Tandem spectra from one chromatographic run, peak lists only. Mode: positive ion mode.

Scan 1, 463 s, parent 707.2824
| m/z | rel. int. |
|---|---|
| 162.9441 | 3 |
| 171.1146 | 3 |
| 171.1392 | 3 |
| 184.0751 | 23 |
| 213.9727 | 3 |
| 248.2433 | 3 |
| 344.8955 | 3 |
| 365.0811 | 4 |
| 365.1376 | 100 |
| 365.2024 | 3 |
| 366.1088 | 5 |
| 366.1427 | 19 |
| 368.1508 | 5 |
| 427.6913 | 3 |
| 436.0299 | 3 |
| 535.2808 | 3 |
| 606.1226 | 3 |
| 622.0378 | 4 |
| 670.1975 | 3 |
| 670.2724 | 3 |
| 703.5510 | 4 |
| 703.5866 | 6 |

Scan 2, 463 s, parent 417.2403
| m/z | rel. int. |
|---|---|
| 128.0619 | 20 |
| 155.0121 | 84 |
| 163.1510 | 25 |
| 184.0731 | 44 |
| 207.0383 | 28 |
| 223.0012 | 20 |
| 226.1652 | 20 |
| 228.9818 | 20 |
| 242.9434 | 23 |
| 245.2266 | 32 |
| 246.2277 | 26 |
| 263.2406 | 100 |
| 264.2379 | 19 |
| 275.1735 | 34 |
| 297.0255 | 22 |
| 306.1698 | 41 |
| 307.1655 | 21 |
| 331.1403 | 19 |
| 384.7559 | 25 |
| 401.3323 | 22 |
| 410.7467 | 20 |
| 415.1492 | 21 |

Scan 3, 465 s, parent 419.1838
| m/z | rel. int. |
|---|---|
| 109.1059 | 5 |
| 118.9201 | 5 |
| 135.1142 | 5 |
| 139.1009 | 5 |
| 155.0084 | 16 |
| 172.9934 | 5 |
| 216.0011 | 5 |
| 221.2755 | 6 |
| 229.0861 | 5 |
| 230.0145 | 5 |
| 264.1088 | 5 |
| 264.2451 | 5 |
| 293.1650 | 6 |
| 303.1421 | 5 |
| 305.6819 | 8 |
| 329.1977 | 5 |
| 362.7115 | 5 |
| 367.0108 | 6 |
| 376.7132 | 7 |
| 417.2406 | 6 |
| 417.2767 | 6 |
| 419.1833 | 100 |

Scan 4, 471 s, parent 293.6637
| m/z | rel. int. |
|---|---|
| 81.0713 | 32 |
| 82.0803 | 31 |
| 86.0963 | 93 |
| 93.0667 | 31 |
| 95.0856 | 100 |
| 112.9912 | 55 |
| 114.0283 | 31 |
| 123.1191 | 34 |
| 125.0940 | 30 |
| 162.0502 | 32 |
| 166.1293 | 37 |
| 168.8041 | 35 |
| 180.9552 | 68 |
| 194.8648 | 31 |
| 211.9791 | 30 |
| 237.1642 | 32 |
| 240.1093 | 61 |
| 258.0426 | 33 |
| 261.1713 | 38 |
| 273.1615 | 36 |
| 282.9201 | 37 |
| 283.1467 | 32 |

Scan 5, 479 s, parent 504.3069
| m/z | rel. int. |
|---|---|
| 78.9566 | 13 |
| 104.1111 | 17 |
| 120.9660 | 20 |
| 164.0089 | 83 |
| 167.1127 | 13 |
| 185.0807 | 13 |
| 221.0771 | 14 |
| 240.1023 | 19 |
| 317.0565 | 18 |
| 319.2378 | 20 |
| 341.3184 | 30 |
| 388.9763 | 20 |
| 389.1113 | 14 |
| 407.4683 | 16 |
| 412.2125 | 14 |
| 419.1704 | 13 |
| 461.2601 | 36 |
| 462.8803 | 15 |
| 471.3102 | 14 |
| 477.2239 | 16 |
| 497.2074 | 13 |
| 504.3018 | 100 |

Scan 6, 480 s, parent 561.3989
| m/z | rel. int. |
|---|---|
| 142.9051 | 4 |
| 146.9803 | 5 |
| 170.9784 | 3 |
| 172.0618 | 3 |
| 193.0410 | 3 |
| 222.0735 | 4 |
| 292.8065 | 4 |
| 309.2184 | 4 |
| 316.1073 | 4 |
| 343.1973 | 6 |
| 383.1828 | 5 |
| 385.3679 | 5 |
| 425.1887 | 4 |
| 447.2650 | 4 |
| 481.7788 | 4 |
| 499.2735 | 6 |
| 503.2741 | 4 |
| 514.2548 | 4 |
| 545.5079 | 4 |
| 558.3414 | 6 |
| 559.3548 | 6 |
| 561.3978 | 100 |

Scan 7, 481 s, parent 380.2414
| m/z | rel. int. |
|---|---|
| 123.0407 | 10 |
| 139.0797 | 8 |
| 145.0298 | 7 |
| 159.0062 | 9 |
| 160.0022 | 8 |
| 206.0873 | 10 |
| 209.0335 | 7 |
| 214.1237 | 9 |
| 216.1070 | 9 |
| 217.0981 | 11 |
| 223.1108 | 7 |
| 243.1248 | 9 |
| 268.1086 | 20 |
| 280.0943 | 7 |
| 329.1733 | 10 |
| 352.9759 | 13 |
| 356.9915 | 8 |
| 357.2252 | 7 |
| 358.8280 | 8 |
| 378.1529 | 10 |
| 378.2634 | 10 |
| 380.2466 | 100 |

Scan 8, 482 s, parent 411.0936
| m/z | rel. int. |
|---|---|
| 81.0690 | 9 |
| 84.0814 | 10 |
| 99.9890 | 10 |
| 104.1105 | 9 |
| 131.0872 | 9 |
| 139.0308 | 12 |
| 147.1214 | 12 |
| 184.0702 | 10 |
| 192.1362 | 9 |
| 202.1086 | 15 |
| 207.1704 | 9 |
| 249.8804 | 11 |
| 287.0028 | 10 |
| 291.1724 | 15 |
| 334.2699 | 10 |
| 353.1420 | 13 |
| 359.1322 | 9 |
| 394.2903 | 9 |
| 395.1789 | 12 |
| 409.0270 | 10 |
| 409.2417 | 9 |
| 411.0954 | 100 |

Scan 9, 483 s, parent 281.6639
| m/z | rel. int. |
|---|---|
| 84.0891 | 6 |
| 86.0951 | 17 |
| 95.0874 | 6 |
| 104.1083 | 12 |
| 112.9914 | 14 |
| 118.9206 | 8 |
| 121.1007 | 7 |
| 124.9999 | 24 |
| 140.0297 | 7 |
| 180.9581 | 11 |
| 181.0267 | 6 |
| 184.0736 | 57 |
| 198.9694 | 17 |
| 216.9770 | 10 |
| 236.9885 | 8 |
| 240.1025 | 100 |
| 240.2709 | 7 |
| 241.1089 | 8 |
| 247.2452 | 9 |
| 255.0121 | 8 |
| 260.1544 | 8 |
| 262.0248 | 6 |

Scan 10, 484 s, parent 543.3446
| m/z | rel. int. |
|---|---|
| 86.0969 | 18 |
| 97.0998 | 4 |
| 104.1095 | 8 |
| 124.9990 | 4 |
| 146.9827 | 100 |
| 162.9464 | 3 |
| 164.9962 | 4 |
| 184.0732 | 6 |
| 216.9759 | 4 |
| 240.1011 | 6 |
| 242.9128 | 4 |
| 267.2720 | 3 |
| 285.2748 | 3 |
| 323.2238 | 3 |
| 341.3071 | 78 |
| 342.3111 | 15 |
| 363.2876 | 4 |
| 487.2794 | 40 |
| 488.2845 | 4 |
| 498.4899 | 4 |
| 507.4983 | 11 |
| 543.3456 | 35 |

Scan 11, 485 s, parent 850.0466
| m/z | rel. int. |
|---|---|
| 175.9866 | 3 |
| 184.0725 | 7 |
| 225.9302 | 3 |
| 227.9241 | 6 |
| 232.9227 | 4 |
| 246.9257 | 3 |
| 268.9233 | 3 |
| 319.9296 | 3 |
| 341.3109 | 3 |
| 359.9409 | 4 |
| 543.9362 | 3 |
| 546.3569 | 3 |
| 563.9707 | 5 |
| 655.9818 | 7 |
| 675.9806 | 4 |
| 676.9830 | 7 |
| 807.9022 | 3 |
| 808.0026 | 100 |
| 808.9995 | 13 |
| 812.5126 | 3 |
| 836.6104 | 4 |
| 850.0425 | 22 |

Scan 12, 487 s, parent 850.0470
| m/z | rel. int. |
|---|---|
| 184.0695 | 4 |
| 193.9981 | 4 |
| 215.9678 | 3 |
| 227.9247 | 5 |
| 236.9598 | 8 |
| 238.8501 | 3 |
| 246.1179 | 3 |
| 265.0208 | 3 |
| 431.9639 | 3 |
| 449.9667 | 4 |
| 451.9507 | 3 |
| 487.2883 | 3 |
| 504.3083 | 4 |
| 675.9973 | 7 |
| 748.0983 | 3 |
| 801.5970 | 3 |
| 807.8877 | 3 |
| 807.9991 | 100 |
| 809.0125 | 12 |
| 810.0018 | 5 |
| 841.2125 | 3 |
| 850.0555 | 27 |

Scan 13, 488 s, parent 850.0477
| m/z | rel. int. |
|---|---|
| 104.1051 | 4 |
| 131.0708 | 4 |
| 146.9834 | 3 |
| 184.0730 | 3 |
| 245.9419 | 3 |
| 246.9235 | 3 |
| 299.9366 | 4 |
| 320.9286 | 3 |
| 321.9272 | 3 |
| 451.9412 | 3 |
| 482.3235 | 7 |
| 538.1572 | 3 |
| 539.3095 | 4 |
| 563.9578 | 4 |
| 622.0375 | 3 |
| 675.9797 | 10 |
| 808.0045 | 100 |
| 809.0068 | 15 |
| 810.0142 | 4 |
| 845.4767 | 4 |
| 848.4268 | 4 |
| 850.0424 | 14 |

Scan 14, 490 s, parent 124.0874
| m/z | rel. int. |
|---|---|
| 113.9582 | 3 |
| 124.0857 | 100 |

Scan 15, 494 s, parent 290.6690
| m/z | rel. int. |
|---|---|
| 95.0873 | 23 |
| 104.1075 | 100 |
| 112.9949 | 25 |
| 125.0000 | 53 |
| 135.9266 | 57 |
| 136.9297 | 28 |
| 171.1114 | 28 |
| 176.9849 | 26 |
| 179.1799 | 26 |
| 184.0734 | 33 |
| 192.9541 | 20 |
| 214.9404 | 23 |
| 240.1097 | 28 |
| 241.1054 | 28 |
| 254.0132 | 21 |
| 257.7900 | 27 |
| 258.0389 | 20 |
| 273.9294 | 44 |
| 274.9919 | 30 |
| 281.8233 | 34 |
| 282.1786 | 29 |
| 289.1233 | 34 |

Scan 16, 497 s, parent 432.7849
| m/z | rel. int. |
|---|---|
| 94.0755 | 19 |
| 109.1053 | 15 |
| 125.0601 | 14 |
| 173.1345 | 22 |
| 181.0260 | 12 |
| 182.1111 | 19 |
| 184.0723 | 12 |
| 207.0060 | 12 |
| 210.9691 | 17 |
| 244.2035 | 14 |
| 253.2009 | 13 |
| 267.1625 | 14 |
| 282.1648 | 12 |
| 303.1798 | 22 |
| 311.2512 | 13 |
| 331.2132 | 13 |
| 389.6783 | 13 |
| 397.1747 | 16 |
| 400.2100 | 14 |
| 430.2982 | 13 |
| 430.7663 | 29 |
| 432.7861 | 100 |

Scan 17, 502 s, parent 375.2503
| m/z | rel. int. |
|---|---|
| 77.0045 | 5 |
| 80.9512 | 5 |
| 125.0970 | 5 |
| 165.1072 | 5 |
| 167.9474 | 5 |
| 191.0635 | 5 |
| 221.0368 | 9 |
| 267.2464 | 6 |
| 295.0388 | 8 |
| 296.0834 | 4 |
| 304.9614 | 4 |
| 311.9903 | 6 |
| 315.1150 | 5 |
| 315.1680 | 7 |
| 327.0710 | 6 |
| 331.3020 | 22 |
| 332.3056 | 11 |
| 333.2900 | 6 |
| 334.9130 | 6 |
| 341.2111 | 6 |
| 373.0850 | 6 |
| 375.2531 | 100 |

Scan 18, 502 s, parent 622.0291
| m/z | rel. int. |
|---|---|
| 167.9425 | 2 |
| 186.9595 | 2 |
| 191.1096 | 2 |
| 204.9735 | 2 |
| 245.9397 | 2 |
| 247.9297 | 2 |
| 267.9360 | 2 |
| 289.9441 | 4 |
| 290.9271 | 1 |
| 331.9519 | 2 |
| 333.9543 | 1 |
| 351.9599 | 2 |
| 393.9655 | 2 |
| 413.9774 | 2 |
| 455.9834 | 3 |
| 476.0005 | 2 |
| 477.9877 | 3 |
| 540.0173 | 11 |
| 558.0199 | 2 |
| 619.4376 | 3 |
| 620.4291 | 2 |
| 622.0309 | 100 |

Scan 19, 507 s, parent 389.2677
| m/z | rel. int. |
|---|---|
| 80.0618 | 9 |
| 129.1442 | 6 |
| 135.1145 | 10 |
| 141.0753 | 6 |
| 150.8971 | 8 |
| 184.0786 | 7 |
| 187.0623 | 6 |
| 213.1172 | 6 |
| 215.1041 | 6 |
| 250.9006 | 6 |
| 252.8858 | 8 |
| 273.0462 | 6 |
| 276.1875 | 9 |
| 289.1805 | 6 |
| 305.0614 | 6 |
| 345.2310 | 7 |
| 350.1821 | 12 |
| 355.2646 | 13 |
| 381.7044 | 7 |
| 387.2648 | 11 |
| 387.2921 | 7 |
| 389.2632 | 100 |

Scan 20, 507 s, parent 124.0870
| m/z | rel. int. |
|---|---|
| 107.0583 | 6 |
| 124.0875 | 100 |

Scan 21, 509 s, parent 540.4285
| m/z | rel. int. |
|---|---|
| 184.0704 | 63 |
| 217.0656 | 17 |
| 232.9333 | 16 |
| 248.9875 | 17 |
| 258.1105 | 18 |
| 271.9948 | 15 |
| 283.2633 | 46 |
| 301.3493 | 14 |
| 319.8360 | 15 |
| 329.1570 | 16 |
| 340.3237 | 46 |
| 377.1385 | 16 |
| 436.7695 | 17 |
| 482.5849 | 15 |
| 498.4979 | 37 |
| 499.0100 | 17 |
| 507.3079 | 21 |
| 507.5050 | 78 |
| 508.0016 | 32 |
| 517.4161 | 15 |
| 537.3334 | 26 |
| 538.3873 | 100 |

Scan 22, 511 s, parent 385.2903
| m/z | rel. int. |
|---|---|
| 83.0836 | 2 |
| 101.0701 | 2 |
| 137.1321 | 3 |
| 154.9402 | 2 |
| 173.0543 | 2 |
| 176.0415 | 2 |
| 202.0098 | 2 |
| 216.2713 | 2 |
| 235.0142 | 2 |
| 280.8689 | 2 |
| 291.1988 | 2 |
| 306.8886 | 4 |
| 306.9538 | 2 |
| 309.1154 | 3 |
| 325.2096 | 2 |
| 329.0867 | 2 |
| 337.2056 | 3 |
| 346.2402 | 2 |
| 348.2086 | 2 |
| 366.3033 | 2 |
| 383.2361 | 3 |
| 385.2939 | 100 |

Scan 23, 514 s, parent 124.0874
| m/z | rel. int. |
|---|---|
| 123.0435 | 4 |
| 123.0928 | 5 |
| 124.0378 | 10 |
| 124.0869 | 100 |

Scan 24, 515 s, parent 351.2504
| m/z | rel. int. |
|---|---|
| 89.9394 | 7 |
| 95.0164 | 7 |
| 116.9937 | 8 |
| 133.0666 | 11 |
| 143.0154 | 9 |
| 153.0040 | 8 |
| 155.1041 | 10 |
| 181.1552 | 8 |
| 182.0498 | 6 |
| 205.1047 | 8 |
| 215.0782 | 6 |
| 223.1135 | 7 |
| 230.1311 | 8 |
| 233.1662 | 7 |
| 251.1268 | 6 |
| 259.0716 | 7 |
| 268.0048 | 8 |
| 297.1974 | 9 |
| 308.2099 | 7 |
| 311.6967 | 8 |
| 333.2950 | 6 |
| 351.2498 | 100 |

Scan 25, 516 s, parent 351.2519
| m/z | rel. int. |
|---|---|
| 95.0872 | 5 |
| 147.0939 | 4 |
| 157.0168 | 4 |
| 175.0742 | 5 |
| 184.0714 | 4 |
| 185.0795 | 5 |
| 193.0440 | 5 |
| 196.0037 | 4 |
| 203.0350 | 5 |
| 218.1155 | 4 |
| 223.1196 | 6 |
| 244.9498 | 4 |
| 251.1998 | 12 |
| 260.0149 | 6 |
| 262.1486 | 5 |
| 264.9364 | 6 |
| 305.9202 | 5 |
| 308.1413 | 7 |
| 321.9590 | 5 |
| 333.2995 | 11 |
| 349.2590 | 8 |
| 351.2522 | 100 |

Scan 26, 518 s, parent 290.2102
| m/z | rel. int. |
|---|---|
| 80.9522 | 4 |
| 86.9964 | 8 |
| 107.0652 | 7 |
| 113.1348 | 8 |
| 125.0580 | 7 |
| 158.9632 | 5 |
| 170.1082 | 7 |
| 173.0116 | 9 |
| 173.1355 | 5 |
| 174.1285 | 9 |
| 192.1786 | 5 |
| 203.0351 | 8 |
| 215.0216 | 7 |
| 218.9743 | 4 |
| 220.9242 | 7 |
| 231.0885 | 6 |
| 248.1514 | 5 |
| 249.1107 | 7 |
| 249.1801 | 5 |
| 290.2101 | 100 |

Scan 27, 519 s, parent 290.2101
| m/z | rel. int. |
|---|---|
| 83.0859 | 8 |
| 105.0797 | 8 |
| 106.0738 | 9 |
| 124.1661 | 6 |
| 130.9960 | 3 |
| 137.0122 | 7 |
| 153.9680 | 6 |
| 169.0196 | 11 |
| 185.0670 | 10 |
| 202.9975 | 7 |
| 206.9491 | 4 |
| 212.8991 | 9 |
| 220.9443 | 7 |
| 228.0916 | 8 |
| 233.8722 | 7 |
| 249.1811 | 8 |
| 257.0756 | 10 |
| 273.1104 | 8 |
| 278.1323 | 9 |
| 284.9229 | 5 |
| 288.1843 | 10 |
| 290.2101 | 100 |

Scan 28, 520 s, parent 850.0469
| m/z | rel. int. |
|---|---|
| 125.0013 | 4 |
| 153.9817 | 2 |
| 184.0741 | 51 |
| 227.9262 | 3 |
| 228.9139 | 3 |
| 246.9241 | 4 |
| 324.9868 | 2 |
| 431.9617 | 4 |
| 451.9523 | 4 |
| 459.3124 | 2 |
| 501.0053 | 2 |
| 543.9670 | 3 |
| 655.9765 | 2 |
| 675.9807 | 5 |
| 695.9800 | 3 |
| 706.5034 | 2 |
| 808.0015 | 100 |
| 809.0025 | 19 |
| 810.0092 | 4 |
| 830.5532 | 3 |
| 847.5683 | 2 |
| 850.0459 | 18 |

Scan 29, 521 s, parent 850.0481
| m/z | rel. int. |
|---|---|
| 128.0451 | 3 |
| 184.0753 | 69 |
| 185.0776 | 4 |
| 198.9689 | 3 |
| 210.9256 | 3 |
| 216.9581 | 3 |
| 225.9290 | 3 |
| 236.9564 | 4 |
| 245.9405 | 4 |
| 246.9212 | 3 |
| 357.9469 | 3 |
| 359.9527 | 5 |
| 431.9516 | 3 |
| 655.9703 | 7 |
| 675.9910 | 5 |
| 808.0011 | 100 |
| 809.0038 | 12 |
| 830.5551 | 4 |
| 836.5314 | 3 |
| 848.4063 | 3 |
| 848.5128 | 4 |
| 850.0551 | 22 |

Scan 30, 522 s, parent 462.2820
| m/z | rel. int. |
|---|---|
| 125.0003 | 16 |
| 145.1010 | 11 |
| 147.1182 | 10 |
| 148.9516 | 9 |
| 163.1054 | 9 |
| 173.0569 | 12 |
| 181.1230 | 9 |
| 184.0750 | 16 |
| 198.1620 | 8 |
| 248.0820 | 8 |
| 249.1076 | 8 |
| 301.2181 | 9 |
| 323.2291 | 10 |
| 327.2615 | 10 |
| 329.2075 | 9 |
| 349.2760 | 10 |
| 350.1687 | 11 |
| 401.3591 | 10 |
| 417.3669 | 8 |
| 424.2043 | 11 |
| 426.3042 | 10 |
| 462.2870 | 100 |

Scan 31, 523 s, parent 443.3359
| m/z | rel. int. |
|---|---|
| 143.0723 | 4 |
| 157.1010 | 5 |
| 198.8542 | 4 |
| 203.1349 | 4 |
| 208.1323 | 4 |
| 231.2103 | 4 |
| 267.2347 | 4 |
| 272.9441 | 4 |
| 280.1376 | 4 |
| 283.1883 | 4 |
| 318.2551 | 5 |
| 359.0352 | 7 |
| 361.3434 | 4 |
| 366.2083 | 5 |
| 371.0061 | 4 |
| 384.2393 | 4 |
| 389.3450 | 11 |
| 409.3011 | 4 |
| 424.3011 | 5 |
| 427.3334 | 4 |
| 427.9036 | 5 |
| 443.3359 | 100 |

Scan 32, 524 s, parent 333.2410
| m/z | rel. int. |
|---|---|
| 101.0647 | 7 |
| 130.0663 | 8 |
| 139.1452 | 7 |
| 213.0363 | 7 |
| 216.0345 | 9 |
| 221.0985 | 7 |
| 224.0639 | 8 |
| 227.2467 | 10 |
| 228.2167 | 6 |
| 240.2090 | 7 |
| 240.9071 | 6 |
| 242.0476 | 7 |
| 247.9686 | 7 |
| 255.1231 | 10 |
| 271.1590 | 6 |
| 273.1435 | 8 |
| 290.1602 | 6 |
| 316.1768 | 9 |
| 320.1110 | 11 |
| 331.2202 | 7 |
| 331.3145 | 9 |
| 333.2407 | 100 |

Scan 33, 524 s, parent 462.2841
| m/z | rel. int. |
|---|---|
| 110.0717 | 11 |
| 117.0893 | 12 |
| 184.0732 | 27 |
| 201.1329 | 16 |
| 204.9850 | 11 |
| 206.1136 | 16 |
| 208.9621 | 11 |
| 216.9260 | 11 |
| 229.1571 | 12 |
| 250.0691 | 12 |
| 281.1812 | 11 |
| 299.0786 | 18 |
| 301.2131 | 11 |
| 362.2114 | 11 |
| 399.3296 | 11 |
| 402.2660 | 12 |
| 414.3580 | 14 |
| 427.3127 | 19 |
| 429.3366 | 17 |
| 445.3398 | 14 |
| 447.3427 | 18 |
| 462.2823 | 100 |

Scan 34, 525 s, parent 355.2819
| m/z | rel. int. |
|---|---|
| 76.0375 | 4 |
| 82.9449 | 5 |
| 113.0779 | 5 |
| 119.0068 | 5 |
| 136.9591 | 5 |
| 165.0865 | 5 |
| 182.1134 | 5 |
| 184.1349 | 5 |
| 196.0857 | 5 |
| 200.1283 | 10 |
| 238.0973 | 6 |
| 239.0361 | 4 |
| 247.0864 | 4 |
| 253.0575 | 4 |
| 297.1776 | 5 |
| 301.0949 | 4 |
| 313.2266 | 4 |
| 313.2890 | 8 |
| 314.1812 | 6 |
| 319.1147 | 5 |
| 353.3004 | 9 |
| 355.2826 | 100 |

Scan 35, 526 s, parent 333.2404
| m/z | rel. int. |
|---|---|
| 80.9441 | 5 |
| 85.1012 | 4 |
| 89.0615 | 5 |
| 94.0543 | 5 |
| 97.0061 | 5 |
| 111.1255 | 6 |
| 113.0829 | 6 |
| 127.0924 | 5 |
| 151.0959 | 14 |
| 175.0364 | 5 |
| 212.9735 | 5 |
| 246.1243 | 4 |
| 246.9924 | 4 |
| 263.9214 | 5 |
| 272.9084 | 5 |
| 274.0681 | 4 |
| 301.1805 | 4 |
| 308.2146 | 4 |
| 329.2073 | 5 |
| 331.2063 | 5 |
| 331.3001 | 10 |
| 333.2423 | 100 |

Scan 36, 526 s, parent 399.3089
| m/z | rel. int. |
|---|---|
| 80.9487 | 7 |
| 107.0845 | 9 |
| 121.0626 | 5 |
| 123.0818 | 5 |
| 123.1145 | 5 |
| 129.0196 | 4 |
| 139.0041 | 5 |
| 173.0860 | 6 |
| 184.0699 | 4 |
| 205.0520 | 5 |
| 231.0281 | 8 |
| 248.9576 | 5 |
| 281.1537 | 11 |
| 337.1967 | 5 |
| 343.2278 | 4 |
| 351.0238 | 4 |
| 353.7038 | 4 |
| 363.9888 | 5 |
| 375.2492 | 5 |
| 377.0031 | 5 |
| 385.1780 | 5 |
| 399.3123 | 100 |

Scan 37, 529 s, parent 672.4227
| m/z | rel. int. |
|---|---|
| 86.0977 | 8 |
| 146.9833 | 27 |
| 179.0612 | 6 |
| 184.0711 | 24 |
| 227.9300 | 5 |
| 319.1950 | 6 |
| 369.2972 | 6 |
| 377.0793 | 5 |
| 392.1216 | 6 |
| 467.3746 | 19 |
| 471.2957 | 5 |
| 478.3369 | 12 |
| 489.3551 | 53 |
| 490.3633 | 12 |
| 499.7093 | 5 |
| 508.6933 | 5 |
| 546.3510 | 6 |
| 551.3822 | 6 |
| 599.2126 | 6 |
| 613.3358 | 23 |
| 650.4272 | 7 |
| 672.4170 | 100 |

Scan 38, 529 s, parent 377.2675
| m/z | rel. int. |
|---|---|
| 100.0744 | 7 |
| 105.0685 | 8 |
| 147.0811 | 7 |
| 171.0329 | 6 |
| 171.9968 | 7 |
| 177.1269 | 9 |
| 183.1126 | 6 |
| 184.0703 | 12 |
| 189.1524 | 7 |
| 192.8880 | 7 |
| 200.8751 | 6 |
| 226.8838 | 11 |
| 229.0657 | 8 |
| 229.1142 | 8 |
| 234.8535 | 10 |
| 260.2114 | 7 |
| 288.3184 | 7 |
| 312.8406 | 6 |
| 333.8604 | 7 |
| 343.2643 | 15 |
| 345.2167 | 8 |
| 377.2701 | 100 |

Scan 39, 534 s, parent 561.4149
| m/z | rel. int. |
|---|---|
| 125.0007 | 9 |
| 177.1221 | 9 |
| 180.9101 | 12 |
| 184.0740 | 28 |
| 198.0849 | 9 |
| 209.0556 | 11 |
| 281.1771 | 10 |
| 289.2171 | 9 |
| 324.2097 | 9 |
| 353.1242 | 9 |
| 401.2623 | 12 |
| 416.8417 | 9 |
| 495.1403 | 13 |
| 511.1468 | 9 |
| 527.3448 | 16 |
| 532.6364 | 10 |
| 543.4020 | 22 |
| 544.4141 | 13 |
| 558.3459 | 11 |
| 559.1511 | 20 |
| 559.4001 | 15 |
| 561.4099 | 100 |

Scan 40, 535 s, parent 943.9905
| m/z | rel. int. |
|---|---|
| 169.1034 | 14 |
| 184.0758 | 12 |
| 249.0238 | 13 |
| 255.2165 | 15 |
| 286.9604 | 15 |
| 295.1541 | 15 |
| 307.9871 | 12 |
| 377.2728 | 17 |
| 419.1411 | 14 |
| 463.2789 | 12 |
| 475.3093 | 12 |
| 505.1056 | 12 |
| 525.3576 | 16 |
| 528.2949 | 16 |
| 563.0662 | 12 |
| 596.5300 | 13 |
| 637.2191 | 13 |
| 659.9417 | 13 |
| 763.0887 | 16 |
| 770.9736 | 12 |
| 904.9919 | 13 |
| 944.0012 | 100 |

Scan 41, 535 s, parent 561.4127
| m/z | rel. int. |
|---|---|
| 82.9434 | 27 |
| 104.1094 | 91 |
| 106.1109 | 39 |
| 130.9932 | 27 |
| 184.0712 | 49 |
| 225.1398 | 30 |
| 232.1467 | 37 |
| 232.8474 | 37 |
| 253.9004 | 28 |
| 300.1516 | 28 |
| 360.7489 | 32 |
| 368.9749 | 30 |
| 377.2604 | 36 |
| 459.3314 | 34 |
| 489.9169 | 27 |
| 502.3246 | 29 |
| 505.2620 | 27 |
| 543.3963 | 35 |
| 558.3846 | 28 |
| 559.1304 | 100 |
| 559.3300 | 28 |
| 561.4157 | 76 |

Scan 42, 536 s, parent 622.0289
| m/z | rel. int. |
|---|---|
| 184.0755 | 2 |
| 224.9687 | 2 |
| 227.9291 | 3 |
| 244.9287 | 2 |
| 245.9345 | 4 |
| 250.9131 | 2 |
| 252.9299 | 2 |
| 267.9449 | 2 |
| 269.9269 | 3 |
| 287.9458 | 4 |
| 289.9472 | 3 |
| 295.0645 | 2 |
| 319.2041 | 3 |
| 331.9557 | 3 |
| 355.2089 | 3 |
| 413.9875 | 4 |
| 436.9831 | 2 |
| 475.9914 | 3 |
| 477.9909 | 2 |
| 540.0043 | 11 |
| 558.0137 | 4 |
| 622.0303 | 100 |

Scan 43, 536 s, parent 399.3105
| m/z | rel. int. |
|---|---|
| 113.0648 | 4 |
| 121.1010 | 5 |
| 125.0275 | 4 |
| 137.0552 | 6 |
| 138.0629 | 4 |
| 163.0905 | 5 |
| 193.0497 | 4 |
| 199.0742 | 5 |
| 202.1080 | 6 |
| 204.1019 | 5 |
| 212.9933 | 4 |
| 256.2098 | 4 |
| 291.3065 | 4 |
| 296.9209 | 4 |
| 298.1551 | 6 |
| 311.2142 | 4 |
| 334.1640 | 4 |
| 337.2103 | 8 |
| 343.1047 | 7 |
| 362.2626 | 4 |
| 397.2417 | 7 |
| 399.3112 | 100 |

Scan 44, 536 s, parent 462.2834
| m/z | rel. int. |
|---|---|
| 87.0592 | 8 |
| 143.0916 | 7 |
| 199.1517 | 7 |
| 208.1395 | 7 |
| 217.1978 | 7 |
| 218.0816 | 7 |
| 223.0637 | 7 |
| 226.1447 | 11 |
| 227.9823 | 7 |
| 259.1850 | 8 |
| 263.2449 | 9 |
| 268.0282 | 7 |
| 281.2933 | 8 |
| 286.1336 | 9 |
| 291.0113 | 7 |
| 301.2667 | 8 |
| 345.2318 | 8 |
| 386.7814 | 9 |
| 402.2135 | 10 |
| 429.3195 | 11 |
| 459.2690 | 10 |
| 462.2829 | 100 |

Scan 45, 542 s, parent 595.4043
| m/z | rel. int. |
|---|---|
| 285.1760 | 2 |
| 295.2348 | 2 |
| 297.1252 | 2 |
| 303.1854 | 3 |
| 317.1812 | 99 |
| 318.1827 | 22 |
| 319.1842 | 4 |
| 335.1916 | 100 |
| 336.1915 | 19 |
| 337.1927 | 3 |
| 339.1715 | 3 |
| 353.2035 | 2 |
| 574.5077 | 5 |
| 592.5252 | 6 |
| 593.3844 | 3 |
| 593.5232 | 3 |

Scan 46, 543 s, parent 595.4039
| m/z | rel. int. |
|---|---|
| 85.0653 | 2 |
| 143.0008 | 3 |
| 253.1041 | 3 |
| 267.1689 | 4 |
| 279.1226 | 2 |
| 303.1781 | 4 |
| 317.1797 | 100 |
| 318.1861 | 18 |
| 335.1898 | 80 |
| 336.1940 | 17 |
| 337.1892 | 3 |
| 338.2245 | 2 |
| 343.1729 | 2 |
| 344.1728 | 2 |
| 455.7596 | 4 |
| 495.3709 | 3 |
| 535.3665 | 2 |
| 551.3764 | 2 |
| 592.5318 | 2 |
| 593.3230 | 3 |
| 593.3866 | 3 |
| 593.5358 | 2 |

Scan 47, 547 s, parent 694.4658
| m/z | rel. int. |
|---|---|
| 86.0948 | 6 |
| 125.0040 | 9 |
| 166.0628 | 9 |
| 184.0744 | 100 |
| 185.0779 | 16 |
| 210.0924 | 5 |
| 286.1812 | 5 |
| 303.1709 | 6 |
| 367.2708 | 7 |
| 376.1370 | 5 |
| 398.7501 | 6 |
| 406.2408 | 6 |
| 435.0980 | 5 |
| 453.1620 | 6 |
| 509.2873 | 6 |
| 527.6910 | 6 |
| 529.3462 | 5 |
| 531.2537 | 6 |
| 593.3395 | 5 |
| 647.0084 | 7 |
| 692.4761 | 6 |
| 694.4595 | 70 |

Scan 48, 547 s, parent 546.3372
| m/z | rel. int. |
|---|---|
| 104.1063 | 2 |
| 263.0472 | 49 |
| 264.0503 | 7 |
| 319.1109 | 37 |
| 320.1102 | 7 |
| 375.1726 | 100 |
| 376.1768 | 17 |
| 377.1828 | 7 |
| 399.4739 | 2 |
| 431.2363 | 33 |
| 432.2454 | 12 |
| 487.2998 | 86 |
| 488.3031 | 36 |
| 489.2975 | 4 |
| 509.2828 | 11 |

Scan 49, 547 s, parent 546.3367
| m/z | rel. int. |
|---|---|
| 263.0472 | 59 |
| 264.0503 | 4 |
| 319.1092 | 46 |
| 320.1168 | 11 |
| 375.0927 | 2 |
| 375.1738 | 92 |
| 376.1759 | 20 |
| 377.1812 | 7 |
| 393.1744 | 2 |
| 430.3296 | 2 |
| 431.2364 | 33 |
| 432.2358 | 9 |
| 487.2978 | 100 |
| 488.3029 | 31 |
| 489.3065 | 4 |
| 505.3160 | 3 |
| 509.2819 | 18 |

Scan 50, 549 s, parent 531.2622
| m/z | rel. int. |
|---|---|
| 131.0876 | 3 |
| 143.0934 | 3 |
| 144.0844 | 3 |
| 196.8673 | 3 |
| 213.1668 | 3 |
| 250.1227 | 3 |
| 319.1160 | 8 |
| 325.1739 | 3 |
| 358.0585 | 3 |
| 360.2051 | 3 |
| 375.1770 | 26 |
| 431.2372 | 7 |
| 432.2453 | 3 |
| 472.2575 | 3 |
| 480.4833 | 3 |
| 487.1431 | 3 |
| 487.3022 | 10 |
| 488.3023 | 8 |
| 515.2353 | 4 |
| 516.2308 | 4 |
| 519.0081 | 6 |
| 531.2634 | 100 |

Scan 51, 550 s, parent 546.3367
| m/z | rel. int. |
|---|---|
| 183.0774 | 3 |
| 184.0718 | 4 |
| 263.0469 | 48 |
| 264.0502 | 7 |
| 319.1093 | 38 |
| 320.1157 | 5 |
| 375.1110 | 3 |
| 375.1737 | 84 |
| 376.1761 | 19 |
| 377.1830 | 4 |
| 379.7593 | 2 |
| 393.1716 | 3 |
| 431.2340 | 23 |
| 432.2402 | 15 |
| 433.2390 | 3 |
| 449.2639 | 3 |
| 487.2977 | 100 |
| 488.3024 | 24 |
| 489.3121 | 4 |
| 490.3026 | 2 |
| 509.2830 | 25 |
| 513.3560 | 2 |

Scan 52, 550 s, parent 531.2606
| m/z | rel. int. |
|---|---|
| 140.0618 | 3 |
| 140.9241 | 3 |
| 155.0945 | 4 |
| 177.0922 | 4 |
| 183.0785 | 3 |
| 188.1556 | 3 |
| 209.0084 | 3 |
| 228.1130 | 4 |
| 241.1258 | 3 |
| 263.0490 | 11 |
| 295.1669 | 4 |
| 375.1758 | 12 |
| 376.1790 | 4 |
| 402.3434 | 3 |
| 421.1653 | 4 |
| 431.2308 | 6 |
| 487.2966 | 25 |
| 488.3022 | 11 |
| 504.3367 | 3 |
| 505.7841 | 3 |
| 515.3745 | 4 |
| 531.2588 | 100 |

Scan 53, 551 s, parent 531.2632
| m/z | rel. int. |
|---|---|
| 119.8928 | 5 |
| 144.0082 | 4 |
| 194.1549 | 4 |
| 200.1065 | 4 |
| 219.0520 | 5 |
| 231.2166 | 4 |
| 237.1458 | 4 |
| 238.1172 | 4 |
| 259.0944 | 4 |
| 264.0486 | 5 |
| 319.1091 | 4 |
| 339.1393 | 4 |
| 341.2067 | 4 |
| 375.1814 | 13 |
| 382.9031 | 4 |
| 409.3274 | 4 |
| 432.2377 | 4 |
| 433.2498 | 5 |
| 487.2904 | 13 |
| 488.3051 | 9 |
| 516.3604 | 4 |
| 531.2626 | 100 |

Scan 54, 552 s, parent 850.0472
| m/z | rel. int. |
|---|---|
| 125.0009 | 13 |
| 184.0744 | 72 |
| 185.0758 | 8 |
| 227.9247 | 5 |
| 245.9377 | 10 |
| 255.0666 | 4 |
| 255.1789 | 4 |
| 305.1712 | 4 |
| 341.2081 | 7 |
| 531.2602 | 8 |
| 563.9800 | 4 |
| 669.4724 | 10 |
| 675.9822 | 13 |
| 676.9769 | 5 |
| 682.4831 | 4 |
| 728.4735 | 4 |
| 807.9337 | 10 |
| 808.0008 | 100 |
| 809.0065 | 18 |
| 846.5365 | 5 |
| 847.5496 | 4 |
| 850.0488 | 22 |

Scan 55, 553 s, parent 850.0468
| m/z | rel. int. |
|---|---|
| 125.0021 | 4 |
| 184.0741 | 50 |
| 198.9637 | 4 |
| 212.9147 | 5 |
| 228.9149 | 4 |
| 299.9261 | 4 |
| 319.9245 | 4 |
| 359.9482 | 4 |
| 391.2751 | 4 |
| 400.2121 | 3 |
| 485.2583 | 6 |
| 490.1646 | 4 |
| 523.9530 | 3 |
| 525.2272 | 4 |
| 531.2542 | 3 |
| 655.9908 | 3 |
| 808.0013 | 100 |
| 808.9986 | 12 |
| 809.0474 | 5 |
| 846.5389 | 5 |
| 847.5471 | 4 |
| 850.0533 | 25 |

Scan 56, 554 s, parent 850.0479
| m/z | rel. int. |
|---|---|
| 175.9848 | 4 |
| 184.0732 | 42 |
| 225.9325 | 6 |
| 236.9609 | 6 |
| 245.9492 | 3 |
| 250.9050 | 3 |
| 256.9759 | 3 |
| 258.9603 | 4 |
| 297.9285 | 5 |
| 369.0071 | 3 |
| 431.9444 | 3 |
| 532.2702 | 3 |
| 655.9716 | 5 |
| 675.9855 | 8 |
| 676.9941 | 4 |
| 807.8693 | 3 |
| 808.0032 | 100 |
| 809.0057 | 20 |
| 809.9871 | 3 |
| 846.5531 | 5 |
| 847.5441 | 3 |
| 850.0494 | 19 |

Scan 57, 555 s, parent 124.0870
| m/z | rel. int. |
|---|---|
| 83.0577 | 3 |
| 124.0871 | 100 |

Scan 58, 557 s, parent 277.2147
| m/z | rel. int. |
|---|---|
| 85.0639 | 7 |
| 93.0692 | 7 |
| 111.1228 | 5 |
| 135.1179 | 9 |
| 155.0651 | 9 |
| 184.0787 | 7 |
| 191.1587 | 3 |
| 195.9663 | 10 |
| 220.1422 | 7 |
| 243.9032 | 6 |
| 277.2168 | 100 |

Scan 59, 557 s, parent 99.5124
| m/z | rel. int. |
|---|---|
| 78.9989 | 100 |
| 82.0680 | 67 |
| 87.0044 | 69 |
| 88.0050 | 35 |
| 92.9335 | 60 |
| 97.0097 | 47 |
| 97.0297 | 82 |

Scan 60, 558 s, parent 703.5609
| m/z | rel. int. |
|---|---|
| 80.9478 | 3 |
| 84.0461 | 4 |
| 86.1008 | 3 |
| 124.9972 | 8 |
| 184.0743 | 100 |
| 185.0766 | 4 |
| 211.0656 | 4 |
| 213.1322 | 3 |
| 266.1794 | 3 |
| 285.0075 | 3 |
| 292.8446 | 4 |
| 311.1463 | 3 |
| 331.2140 | 4 |
| 335.9416 | 3 |
| 393.2328 | 3 |
| 410.7659 | 3 |
| 419.3141 | 3 |
| 445.2606 | 3 |
| 459.3443 | 3 |
| 464.9715 | 3 |
| 662.0895 | 3 |
| 700.4869 | 3 |

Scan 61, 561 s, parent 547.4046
| m/z | rel. int. |
|---|---|
| 118.0953 | 20 |
| 260.1734 | 20 |
| 263.0499 | 35 |
| 311.1880 | 100 |
| 319.1096 | 26 |
| 329.1971 | 40 |
| 330.2027 | 22 |
| 353.2765 | 42 |
| 354.2657 | 32 |
| 363.1904 | 22 |
| 371.2649 | 22 |
| 375.1696 | 67 |
| 377.1669 | 25 |
| 422.7533 | 23 |
| 431.2343 | 21 |
| 432.2367 | 33 |
| 487.2986 | 54 |
| 488.2999 | 20 |
| 509.2908 | 22 |
| 537.4948 | 37 |
| 544.3755 | 26 |
| 545.4077 | 29 |

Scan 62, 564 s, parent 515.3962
| m/z | rel. int. |
|---|---|
| 112.0280 | 10 |
| 131.0034 | 13 |
| 223.0470 | 6 |
| 231.1441 | 13 |
| 240.1478 | 5 |
| 295.1975 | 8 |
| 296.1995 | 2 |
| 313.2049 | 12 |
| 313.2719 | 5 |
| 331.2187 | 9 |
| 350.1361 | 2 |
| 350.2582 | 100 |
| 350.7285 | 4 |
| 350.7616 | 28 |
| 351.2594 | 11 |
| 359.2594 | 6 |
| 371.2816 | 3 |
| 387.2440 | 10 |
| 405.2541 | 2 |
| 501.3937 | 4 |
| 513.3582 | 6 |
| 515.4004 | 16 |

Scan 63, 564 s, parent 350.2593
| m/z | rel. int. |
|---|---|
| 81.0715 | 4 |
| 112.0290 | 4 |
| 112.9927 | 4 |
| 113.0304 | 3 |
| 131.0028 | 21 |
| 149.0127 | 14 |
| 167.0284 | 4 |
| 223.0490 | 12 |
| 231.7624 | 3 |
| 232.1583 | 4 |
| 239.2358 | 11 |
| 240.2446 | 7 |
| 245.1016 | 4 |
| 295.1920 | 7 |
| 313.2029 | 10 |
| 313.2757 | 19 |
| 314.2747 | 6 |
| 316.2479 | 3 |
| 331.2174 | 21 |
| 331.2914 | 4 |
| 332.2175 | 5 |
| 350.2592 | 100 |

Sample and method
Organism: Homo sapiens
Instrument: maXis 4G
Preparation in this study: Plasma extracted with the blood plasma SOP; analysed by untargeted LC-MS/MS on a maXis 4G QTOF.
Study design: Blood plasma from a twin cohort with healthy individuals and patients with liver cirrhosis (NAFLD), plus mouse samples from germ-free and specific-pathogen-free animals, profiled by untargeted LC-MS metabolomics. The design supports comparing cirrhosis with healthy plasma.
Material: blood plasma
Clinical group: liver cirrhosis
Data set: Nobel twin study blood plasma
MassIVE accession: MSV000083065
